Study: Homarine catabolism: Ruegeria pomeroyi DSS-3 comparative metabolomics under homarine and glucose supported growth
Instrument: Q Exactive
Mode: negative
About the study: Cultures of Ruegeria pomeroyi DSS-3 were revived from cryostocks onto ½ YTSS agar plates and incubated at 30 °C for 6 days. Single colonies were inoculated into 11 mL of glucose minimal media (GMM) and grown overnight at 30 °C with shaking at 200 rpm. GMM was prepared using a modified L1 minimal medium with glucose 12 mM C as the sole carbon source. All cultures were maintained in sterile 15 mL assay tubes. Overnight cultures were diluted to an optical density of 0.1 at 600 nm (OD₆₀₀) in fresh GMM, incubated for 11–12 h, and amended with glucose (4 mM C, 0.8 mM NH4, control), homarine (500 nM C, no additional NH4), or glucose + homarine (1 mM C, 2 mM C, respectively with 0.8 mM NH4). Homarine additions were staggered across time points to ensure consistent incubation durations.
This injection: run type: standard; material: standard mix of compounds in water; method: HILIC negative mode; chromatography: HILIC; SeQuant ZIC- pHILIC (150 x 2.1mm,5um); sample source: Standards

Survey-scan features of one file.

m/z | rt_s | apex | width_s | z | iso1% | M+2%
139.9747 | 804 | 3.1e4 | 19 | - | - | -
162.9592 | 805 | 1.2e5 | 47 | - | - | -
129.0546 | 805 | 4.0e4 | 22 | - | - | -
228.9316 | 806 | 7.5e4 | 46 | - | - | -
61.0038 | 806 | 5.9e4 | 12 | - | - | -
239.1401 | 806 | 4.0e4 | 9 | - | - | -
61.0266 | 806 | 3.9e4 | 7 | - | - | -
228.0697 | 806 | 3.7e4 | 6 | - | - | -
246.9298 | 807 | 5.2e4 | 21 | - | - | -
116.0342 | 807 | 4.4e4 | 32 | - | - | -
180.9574 | 809 | 7.4e4 | 44 | - | - | -
191.0569 | 810 | 3.8e4 | 9 | - | - | -
300.9042 | 811 | 4.5e4 | 9 | - | - | -
121.0396 | 812 | 1.3e5 | 27 | - | - | -
98.0348 | 812 | 4.2e4 | 17 | - | - | -
178.0614 | 812 | 3.8e4 | 23 | - | - | -
100.0028 | 812 | 3.4e4 | 12 | - | - | -
166.9566 | 813 | 6.1e4 | 53 | - | - | -
122.9664 | 815 | 8.1e4 | 91 | - | - | -
61.0164 | 816 | 2.6e5 | 4 | - | - | -
198.0779 | 816 | 9.5e4 | 29 | - | - | -
173.0459 | 816 | 8.9e4 | 11 | - | - | -
187.0618 | 816 | 8.8e4 | 21 | - | - | -
173.0824 | 816 | 8.6e4 | 27 | - | - | -
166.0613 | 816 | 7.1e4 | 11 | - | - | -
152.0456 | 816 | 7.1e4 | 50 | - | - | -
138.0298 | 816 | 6.2e4 | 19 | - | - | -
119.0603 | 816 | 6.2e4 | 18 | - | - | -
76.9868 | 816 | 5.9e4 | 19 | - | - | -
84.0272 | 816 | 4.6e4 | 12 | - | - | -
183.0669 | 816 | 4.4e4 | 14 | - | - | -
82.9597 | 816 | 4.1e4 | 21 | - | - | -
137.0458 | 816 | 3.7e4 | 8 | - | - | -
85.0395 | 816 | 3.4e4 | 16 | - | - | -
148.0507 | 817 | 3.1e5 | 33 | - | - | -
131.0353 | 817 | 2.9e5 | 8 | - | - | -
118.0399 | 817 | 2.4e5 | 9 | - | - | -
150.0663 | 817 | 2.3e5 | 36 | - | - | -
121.0508 | 817 | 2.3e5 | 29 | - | - | -
122.0348 | 817 | 2.2e5 | 15 | - | - | -
130.0400 | 817 | 2.0e5 | 9 | - | - | -
96.0555 | 817 | 7.2e4 | 55 | - | - | -
139.0503 | 817 | 6.2e4 | 28 | - | - | -
164.0457 | 817 | 5.8e4 | 16 | - | - | -
210.0781 | 817 | 3.5e4 | 11 | - | - | -
116.9584 | 817 | 3.2e4 | 9 | - | - | -
75.9934 | 817 | 3.2e4 | 17 | - | - | -
120.0556 | 818 | 3.4e5 | 9 | - | - | -
136.0506 | 818 | 2.8e5 | 32 | - | - | -
163.0617 | 818 | 2.6e5 | 15 | - | - | -
134.0349 | 818 | 2.6e5 | 9 | - | - | -
105.0446 | 818 | 2.5e5 | 33 | - | - | -
133.0509 | 818 | 2.3e5 | 14 | - | - | -
171.0669 | 818 | 2.1e5 | 9 | - | - | -
157.0511 | 818 | 2.1e5 | 9 | - | - | -
159.0668 | 818 | 2.0e5 | 9 | - | - | -
107.0239 | 818 | 1.6e5 | 34 | - | - | -
144.0557 | 818 | 1.2e5 | 9 | - | - | -
90.0085 | 818 | 1.1e5 | 26 | - | - | -
149.0459 | 818 | 1.1e5 | 21 | - | - | -
134.0713 | 818 | 9.8e4 | 16 | - | - | -
146.0714 | 818 | 8.7e4 | 7 | - | - | -
119.0239 | 818 | 8.0e4 | 9 | - | - | -
116.0243 | 818 | 7.8e4 | 40 | - | - | -
69.0082 | 818 | 7.8e4 | 19 | - | - | -
89.0133 | 818 | 6.9e4 | 23 | - | - | -
190.0729 | 818 | 6.9e4 | 19 | - | - | -
216.0886 | 818 | 6.8e4 | 20 | - | - | -
133.0396 | 818 | 6.6e4 | 18 | - | - | -
164.0820 | 818 | 6.0e4 | 15 | - | - | -
165.0773 | 818 | 5.8e4 | 30 | - | - | -
135.0302 | 818 | 5.8e4 | 14 | - | - | -
94.0286 | 818 | 5.5e4 | 33 | - | - | -
135.0665 | 818 | 5.4e4 | 8 | - | - | -
61.0268 | 818 | 5.2e4 | 7 | - | - | -
203.0933 | 818 | 5.1e4 | 13 | - | - | -
120.0192 | 818 | 4.9e4 | 12 | - | - | -
174.0665 | 818 | 4.6e4 | 7 | - | - | -
224.9060 | 818 | 4.5e4 | 12 | - | - | -
160.0620 | 818 | 4.3e4 | 5 | - | - | -
158.0464 | 818 | 4.0e4 | 12 | - | - | -
205.0726 | 818 | 4.0e4 | 7 | - | - | -
162.0776 | 818 | 3.8e4 | 4 | - | - | -
151.0615 | 818 | 3.7e4 | 7 | - | - | -
138.0663 | 819 | 1.7e5 | 31 | - | - | -
201.0775 | 819 | 6.0e4 | 15 | - | - | -
213.0736 | 821 | 1.3e5 | 24 | - | - | -
108.0192 | 821 | 1.1e5 | 26 | - | - | -
111.0188 | 821 | 8.3e4 | 62 | - | - | -
161.0825 | 821 | 6.2e4 | 21 | - | - | -
104.0241 | 821 | 4.1e4 | 19 | - | - | -
66.0085 | 822 | 2.1e5 | 21 | - | - | -
93.0082 | 822 | 9.7e4 | 20 | - | - | -
84.0191 | 822 | 8.1e4 | 14 | - | - | -
202.0728 | 822 | 6.2e4 | 36 | - | - | -
76.9901 | 822 | 4.6e4 | 4 | - | - | -
185.0824 | 822 | 4.3e4 | 17 | - | - | -
158.9337 | 823 | 7.3e4 | 15 | - | - | -
274.8970 | 823 | 6.0e4 | 6 | - | - | -
84.9895 | 824 | 5.4e4 | 10 | - | - | -
103.9977 | 824 | 4.8e4 | 6 | - | - | -
236.9115 | 824 | 4.8e4 | 5 | - | - | -
184.0621 | 825 | 6.8e4 | 13 | - | - | -
260.8734 | 825 | 6.6e4 | 6 | - | - | -
117.9276 | 825 | 4.5e4 | 18 | - | - | -
129.0294 | 825 | 4.2e4 | 8 | - | - | -
238.8912 | 826 | 9.5e4 | 46 | - | - | -
95.9749 | 826 | 6.7e4 | 4 | - | - | -
358.8409 | 826 | 5.7e4 | 7 | - | - | -
157.0112 | 826 | 5.0e4 | 19 | - | - | -
195.9053 | 826 | 3.6e4 | 11 | - | - | -
61.0165 | 827 | 2.4e5 | 9 | - | - | -
149.0082 | 827 | 1.6e5 | 19 | - | - | -
138.9696 | 827 | 1.5e5 | 9 | - | - | -
254.9111 | 827 | 9.7e4 | 9 | - | - | -
253.9143 | 827 | 8.0e4 | 12 | - | - | -
271.9251 | 827 | 7.5e4 | 9 | - | - | -
148.0507 | 829 | 3.4e5 | 8 | - | - | -
136.0506 | 829 | 2.9e5 | 7 | - | - | -
124.0505 | 829 | 2.1e5 | 7 | - | - | -
147.0667 | 829 | 2.0e5 | 4 | - | - | -
189.0775 | 829 | 1.5e5 | 32 | - | - | -
135.0553 | 829 | 6.5e4 | 10 | - | - | -
123.9002 | 829 | 6.3e4 | 9 | - | - | -
139.0503 | 829 | 6.2e4 | 10 | - | - | -
156.9260 | 830 | 1.0e5 | 24 | - | - | -
61.0064 | 830 | 6.1e4 | 9 | - | - | -
152.0343 | 830 | 4.1e4 | 13 | - | - | -
272.9218 | 831 | 6.9e4 | 18 | - | - | -
61.9981 | 832 | 1.3e5 | 92 | - | - | -
67.0289 | 832 | 7.0e4 | 6 | - | - | -
152.0456 | 832 | 6.3e4 | 6 | - | - | -
176.9328 | 833 | 2.5e5 | 20 | - | - | -
214.0804 | 833 | 1.3e5 | 99 | - | - | -
123.9011 | 833 | 7.6e4 | 18 | - | - | -
492.8792 | 833 | 6.3e4 | 28 | - | - | -
218.9047 | 833 | 6.2e4 | 16 | - | - | -
232.8830 | 833 | 5.0e4 | 16 | - | - | -
175.9362 | 834 | 2.1e5 | 29 | - | - | -
336.8588 | 834 | 1.5e5 | 10 | - | - | -
117.0909 | 834 | 6.4e4 | 26 | - | - | -
176.9407 | 834 | 6.4e4 | 17 | - | - | -
684.9707 | 834 | 5.6e4 | 4 | - | - | -
61.0169 | 835 | 3.1e5 | 13 | - | - | -
61.0026 | 835 | 1.4e5 | 14 | - | - | -
409.0011 | 835 | 1.3e5 | 24 | - | - | -
61.0359 | 835 | 1.3e5 | 35 | - | - | -
528.9505 | 836 | 9.8e4 | 32 | - | - | -
195.9263 | 837 | 1.4e5 | 24 | - | - | -
171.1382 | 837 | 9.2e4 | 8 | - | - | -
176.9162 | 837 | 8.7e4 | 18 | - | - | -
61.0089 | 837 | 5.6e4 | 14 | - | - | -
133.0132 | 838 | 4.1e5 | 4 | - | - | -
123.9455 | 838 | 2.4e5 | 5 | - | - | -
248.9730 | 838 | 1.9e5 | 6 | - | - | -
61.1154 | 838 | 1.8e5 | 30 | - | - | -
348.9025 | 838 | 1.6e5 | 19 | - | - | -
100.9449 | 838 | 1.2e5 | 10 | - | - | -
89.0231 | 838 | 7.5e4 | 23 | - | - | -
90.0085 | 839 | 1.0e5 | 32 | - | - | -
97.9582 | 840 | 3.8e5 | 31 | - | - | -
314.8769 | 840 | 1.2e5 | 33 | - | - | -
216.8966 | 840 | 6.4e4 | 22 | - | - | -
61.0264 | 840 | 6.3e4 | 43 | - | - | -
65.0133 | 841 | 3.9e5 | 13 | - | - | -
92.0242 | 841 | 3.9e5 | 15 | - | - | -
148.0507 | 841 | 3.4e5 | 7 | - | - | -
82.0399 | 841 | 2.9e5 | 14 | - | - | -
122.0349 | 841 | 2.7e5 | 7 | - | - | -
86.0235 | 841 | 2.6e5 | 144 | - | - | -
107.0239 | 841 | 2.4e5 | 12 | - | - | -
150.0663 | 841 | 2.3e5 | 18 | - | - | -
175.0618 | 841 | 2.0e5 | 4 | - | - | -
107.0432 | 841 | 1.9e5 | 15 | - | - | -
65.9973 | 841 | 1.9e5 | 28 | - | - | -
108.0192 | 841 | 1.6e5 | 15 | - | - | -
137.0346 | 841 | 1.5e5 | 13 | - | - | -
196.9311 | 841 | 1.5e5 | 25 | - | - | -
177.0774 | 841 | 1.3e5 | 11 | - | - | -
121.0396 | 841 | 1.3e5 | 22 | - | - | -
149.0460 | 841 | 1.2e5 | 5 | - | - | -
134.0713 | 841 | 9.9e4 | 14 | - | - | -
160.0507 | 841 | 9.2e4 | 12 | - | - | -
135.0554 | 841 | 9.1e4 | 20 | - | - | -
198.0779 | 841 | 9.1e4 | 14 | - | - | -
202.0730 | 841 | 7.7e4 | 14 | - | - | -
140.0455 | 841 | 7.7e4 | 9 | - | - | -
123.0189 | 841 | 7.1e4 | 11 | - | - | -
61.0261 | 841 | 6.2e4 | 24 | - | - | -
123.9482 | 841 | 5.3e4 | 6 | - | - | -
82.0286 | 842 | 3.7e5 | 7 | - | - | -
254.8943 | 842 | 1.5e5 | 13 | - | - | -
236.8834 | 842 | 9.1e4 | 22 | - | - | -
96.9085 | 842 | 6.3e4 | 8 | - | - | -
61.0165 | 843 | 2.5e5 | 10 | - | - | -
94.9919 | 843 | 5.0e4 | 15 | - | - | -
61.0174 | 844 | 1.4e5 | 5 | - | - | -
136.9390 | 844 | 1.3e5 | 43 | - | - | -
190.0729 | 844 | 6.5e4 | 11 | - | - | -
99.0075 | 844 | 5.8e4 | 45 | - | - | -
61.0006 | 845 | 3.5e5 | 43 | - | - | -
79.9561 | 845 | 1.9e5 | 32 | - | - | -
72.0079 | 846 | 6.7e4 | 29 | - | - | -
136.0506 | 847 | 2.4e5 | 8 | - | - | -
89.9902 | 847 | 7.2e4 | 12 | - | - | -
123.9044 | 847 | 5.6e4 | 5 | - | - | -
121.0509 | 848 | 2.7e5 | 9 | - | - | -
131.0353 | 848 | 2.5e5 | 7 | - | - | -
171.0668 | 848 | 1.9e5 | 7 | - | - | -
162.0665 | 848 | 1.3e5 | 6 | - | - | -
146.0714 | 848 | 8.3e4 | 21 | - | - | -
119.0240 | 848 | 7.8e4 | 5 | - | - | -
172.0620 | 848 | 7.8e4 | 7 | - | - | -
288.9497 | 848 | 6.7e4 | 19 | - | - | -
161.0461 | 848 | 6.1e4 | 6 | - | - | -
123.9487 | 848 | 5.3e4 | 15 | - | - | -
146.0350 | 848 | 5.2e4 | 4 | - | - | -
105.0446 | 849 | 2.4e5 | 8 | - | - | -
118.0399 | 849 | 2.0e5 | 11 | - | - | -
157.0511 | 849 | 1.7e5 | 8 | - | - | -
159.0667 | 849 | 1.6e5 | 7 | - | - | -
186.0778 | 849 | 1.5e5 | 14 | - | - | -
144.0557 | 849 | 1.1e5 | 18 | - | - | -
173.0824 | 849 | 8.0e4 | 27 | - | - | -
314.8645 | 850 | 8.1e4 | 25 | - | - | -
218.9048 | 850 | 5.8e4 | 20 | - | - | -
210.9716 | 850 | 4.6e4 | 4 | - | - | -
93.0334 | 851 | 1.6e5 | 59 | - | - | -
115.0389 | 851 | 1.1e5 | 22 | - | - | -
226.8509 | 851 | 8.6e4 | 56 | - | - | -
156.9957 | 851 | 5.2e4 | 10 | - | - | -
135.0302 | 852 | 5.5e4 | 11 | - | - | -
220.9393 | 852 | 4.7e4 | 5 | - | - | -
134.9150 | 853 | 5.9e4 | 30 | - | - | -
141.0005 | 854 | 9.5e4 | 31 | - | - | -
152.9166 | 854 | 8.0e4 | 54 | - | - | -
232.8830 | 854 | 7.6e4 | 18 | - | - | -
152.0456 | 854 | 7.2e4 | 13 | - | - | -
324.9093 | 854 | 6.8e4 | 5 | - | - | -
118.0216 | 854 | 5.8e4 | 16 | - | - | -
164.0457 | 854 | 5.3e4 | 18 | - | - | -
176.9257 | 855 | 1.7e5 | 6 | - | - | -
256.9704 | 855 | 1.0e5 | 8 | - | - | -
84.9894 | 855 | 4.1e4 | 8 | - | - | -
110.0348 | 857 | 2.3e5 | 5 | - | - | -
186.0778 | 857 | 1.7e5 | 4 | - | - | -
111.0552 | 857 | 1.7e5 | 12 | - | - | -
149.0459 | 857 | 1.1e5 | 8 | - | - | -
61.0143 | 857 | 9.6e4 | 8 | - | - | -
187.0618 | 857 | 8.5e4 | 42 | - | - | -
96.0555 | 857 | 8.1e4 | 5 | - | - | -
348.9027 | 857 | 6.6e4 | 12 | - | - | -
113.0345 | 857 | 6.5e4 | 11 | - | - | -
119.0239 | 857 | 6.4e4 | 32 | - | - | -
165.0773 | 857 | 6.3e4 | 10 | - | - | -
138.0299 | 857 | 5.9e4 | 7 | - | - | -
272.9218 | 857 | 5.2e4 | 9 | - | - | -
123.9489 | 857 | 4.3e4 | 14 | - | - | -
115.0057 | 857 | 4.2e4 | 12 | - | - | -
129.0546 | 857 | 3.4e4 | 12 | - | - | -
226.9415 | 858 | 1.6e5 | 6 | - | - | -
148.9636 | 858 | 7.9e4 | 12 | - | - | -
334.9575 | 858 | 6.2e4 | 7 | - | - | -
262.9531 | 858 | 5.4e4 | 8 | - | - | -
191.0192 | 858 | 4.7e4 | 5 | - | - | -
203.0557 | 859 | 1.8e5 | 7 | - | - | -
322.9298 | 859 | 1.1e5 | 7 | - | - | -
156.9354 | 859 | 7.4e4 | 5 | - | - | -
95.9749 | 859 | 5.7e4 | 8 | - | - | -
156.0559 | 859 | 3.9e4 | 9 | - | - | -
114.9329 | 859 | 3.8e4 | 10 | - | - | -
237.1243 | 860 | 8.1e4 | 22 | - | - | -
235.9533 | 860 | 7.8e4 | 6 | - | - | -
140.0456 | 861 | 5.1e4 | 6 | - | - | -
165.0186 | 862 | 5.0e4 | 17 | - | - | -
164.0821 | 862 | 4.6e4 | 8 | - | - | -
260.8733 | 862 | 4.4e4 | 6 | - | - | -
146.0544 | 862 | 4.3e4 | 6 | - | - | -
272.8835 | 863 | 4.6e4 | 6 | - | - | -
293.1761 | 864 | 8.3e4 | 33 | - | - | -
155.9460 | 864 | 5.7e4 | 17 | - | - | -
274.8967 | 864 | 4.0e4 | 11 | - | - | -
166.0613 | 865 | 5.2e4 | 18 | - | - | -
87.0075 | 866 | 1.1e5 | 34 | - | - | -
192.9101 | 866 | 4.1e4 | 12 | - | - | -
84.9895 | 867 | 5.9e4 | 9 | - | - | -
235.1212 | 867 | 3.8e4 | 12 | - | - | -
61.0040 | 868 | 6.7e4 | 12 | - | - | -
89.0232 | 868 | 5.2e4 | 22 | - | - | -
158.9337 | 870 | 9.0e4 | 47 | - | - | -
115.0057 | 871 | 4.3e4 | 29 | - | - | -
118.9409 | 872 | 3.4e5 | 27 | - | - | -
100.9844 | 872 | 2.4e5 | 226 | - | - | -
105.9347 | 872 | 1.8e5 | 3 | - | - | -
130.0216 | 872 | 1.7e5 | 10 | - | - | -
61.0359 | 872 | 1.2e5 | 23 | - | - | -
228.0695 | 872 | 1.2e5 | 5 | - | - | -
156.9956 | 872 | 9.8e4 | 7 | - | - | -
98.0348 | 872 | 3.2e4 | 9 | - | - | -
72.9919 | 873 | 4.2e4 | 8 | - | - | -
151.0617 | 873 | 3.5e4 | 6 | - | - | -
123.9494 | 873 | 3.4e4 | 9 | - | - | -
61.0045 | 875 | 6.1e4 | 10 | - | - | -
161.0824 | 875 | 4.1e4 | 32 | - | - | -
157.0112 | 876 | 6.0e4 | 84 | - | - | -
162.0664 | 877 | 1.1e5 | 10 | - | - | -
284.2677 | 877 | 6.7e4 | 45 | - | - | -
139.0502 | 877 | 4.7e4 | 29 | - | - | -
76.9868 | 877 | 3.8e4 | 10 | - | - | -
224.9060 | 878 | 4.8e4 | 9 | - | - | -
107.0371 | 878 | 4.5e4 | 12 | - | - | -
61.0165 | 879 | 2.6e5 | 15 | - | - | -
105.9347 | 879 | 3.4e4 | 11 | - | - | -
283.6295 | 880 | 3.4e4 | 11 | - | - | -
67.0289 | 882 | 5.8e4 | 16 | - | - | -
150.0299 | 882 | 3.2e4 | 13 | - | - | -
69.0082 | 883 | 5.7e4 | 27 | - | - | -
165.0404 | 883 | 3.4e4 | 4 | - | - | -
152.0344 | 883 | 3.3e4 | 14 | - | - | -
178.0616 | 883 | 3.2e4 | 6 | - | - | -
110.0236 | 884 | 4.2e4 | 23 | - | - | -
184.0623 | 884 | 3.5e4 | 12 | - | - | -
156.0559 | 884 | 3.2e4 | 9 | - | - | -
239.8711 | 885 | 5.2e4 | 16 | - | - | -
84.9895 | 885 | 3.5e4 | 15 | - | - | -
116.0243 | 885 | 5.7e4 | 38 | - | - | -
98.0348 | 885 | 4.7e4 | 26 | - | - | -
94.0034 | 885 | 4.4e4 | 17 | - | - | -
129.0546 | 885 | 4.0e4 | 82 | - | - | -
191.0568 | 885 | 3.8e4 | 13 | - | - | -
120.0192 | 885 | 3.5e4 | 10 | - | - | -
159.8930 | 885 | 3.4e4 | 11 | - | - | -
192.9102 | 887 | 5.1e4 | 25 | - | - | -
65.0132 | 888 | 3.3e5 | 14 | - | - | -
232.9243 | 888 | 1.6e5 | 124 | - | - | -
234.8719 | 888 | 9.4e4 | 25 | - | - | -
84.0191 | 888 | 5.7e4 | 21 | - | - | -
310.9022 | 888 | 5.4e4 | 62 | - | - | -
164.0820 | 888 | 4.0e4 | 29 | - | - | -
214.0801 | 889 | 1.2e5 | 52 | - | - | -
99.9246 | 889 | 3.9e4 | 10 | - | - | -
82.9597 | 889 | 3.8e4 | 21 | - | - | -
236.8702 | 890 | 5.2e4 | 26 | - | - | -
313.9311 | 890 | 4.8e4 | 13 | - | - | -
162.8925 | 890 | 4.3e4 | 32 | - | - | -
72.9919 | 890 | 3.3e4 | 5 | - | - | -
194.9393 | 891 | 9.8e4 | 86 | - | - | -
238.8698 | 891 | 7.9e4 | 32 | - | - | -
146.0350 | 891 | 7.1e4 | 26 | - | - | -
119.0603 | 891 | 4.6e4 | 8 | - | - | -
114.9329 | 891 | 4.3e4 | 16 | - | - | -
166.0613 | 891 | 4.2e4 | 15 | - | - | -
151.0616 | 891 | 3.1e4 | 10 | - | - | -
240.8705 | 892 | 1.4e5 | 23 | - | - | -
242.8728 | 892 | 4.9e4 | 31 | - | - | -
61.0167 | 893 | 2.4e5 | 6 | - | - | -
172.0621 | 893 | 8.5e4 | 34 | - | - | -
89.0133 | 893 | 5.6e4 | 16 | - | - | -
154.0613 | 893 | 4.5e4 | 9 | - | - | -
160.8919 | 893 | 3.9e4 | 20 | - | - | -
174.0664 | 893 | 3.9e4 | 7 | - | - | -
173.9567 | 894 | 2.0e5 | 150 | 1 | 21 | -
61.0174 | 894 | 1.4e5 | 4 | - | - | -
237.8710 | 894 | 8.3e4 | 32 | - | - | -
190.0729 | 894 | 6.2e4 | 30 | - | - | -
274.8969 | 894 | 3.8e4 | 14 | - | - | -
233.9239 | 894 | 3.8e4 | 29 | - | - | -
227.2015 | 894 | 3.2e4 | 7 | - | - | -
117.0909 | 895 | 4.1e4 | 20 | - | - | -
224.9060 | 895 | 4.1e4 | 29 | - | - | -
61.0267 | 896 | 3.7e4 | 8 | - | - | -
184.0619 | 897 | 3.1e4 | 7 | - | - | -
154.9977 | 898 | 5.2e4 | 13 | - | - | -
213.0736 | 899 | 1.3e5 | 18 | - | - | -
213.0012 | 899 | 4.9e4 | 12 | - | - | -
61.0168 | 901 | 2.3e5 | 4 | - | - | -
313.9310 | 901 | 4.4e4 | 30 | - | - | -
227.2013 | 901 | 3.3e4 | 13 | - | - | -
61.0090 | 902 | 4.3e4 | 23 | - | - | -
123.9010 | 902 | 3.3e4 | 17 | - | - | -
191.0933 | 903 | 4.4e4 | 12 | - | - | -
156.8940 | 903 | 3.4e4 | 8 | - | - | -
122.0349 | 904 | 2.4e5 | 8 | - | - | -
107.0239 | 904 | 1.6e5 | 8 | - | - | -
66.0085 | 904 | 1.5e5 | 12 | - | - | -
149.0459 | 904 | 9.8e4 | 8 | - | - | -
93.0082 | 904 | 9.1e4 | 9 | - | - | -
69.0081 | 904 | 8.1e4 | 12 | - | - | -
84.0191 | 904 | 5.0e4 | 6 | - | - | -
139.0503 | 904 | 4.7e4 | 39 | - | - | -
112.0392 | 904 | 4.3e4 | 15 | - | - | -
89.0132 | 904 | 3.9e4 | 8 | - | - | -
84.9894 | 904 | 3.8e4 | 8 | - | - | -
110.0236 | 904 | 3.6e4 | 15 | - | - | -
101.0344 | 904 | 3.6e4 | 39 | - | - | -
61.0165 | 905 | 2.2e5 | 3 | - | - | -
235.1211 | 905 | 5.1e4 | 150 | - | - | -
138.0299 | 905 | 4.5e4 | 54 | - | - | -
76.9868 | 905 | 3.4e4 | 7 | - | - | -
160.0507 | 906 | 5.8e4 | 65 | - | - | -
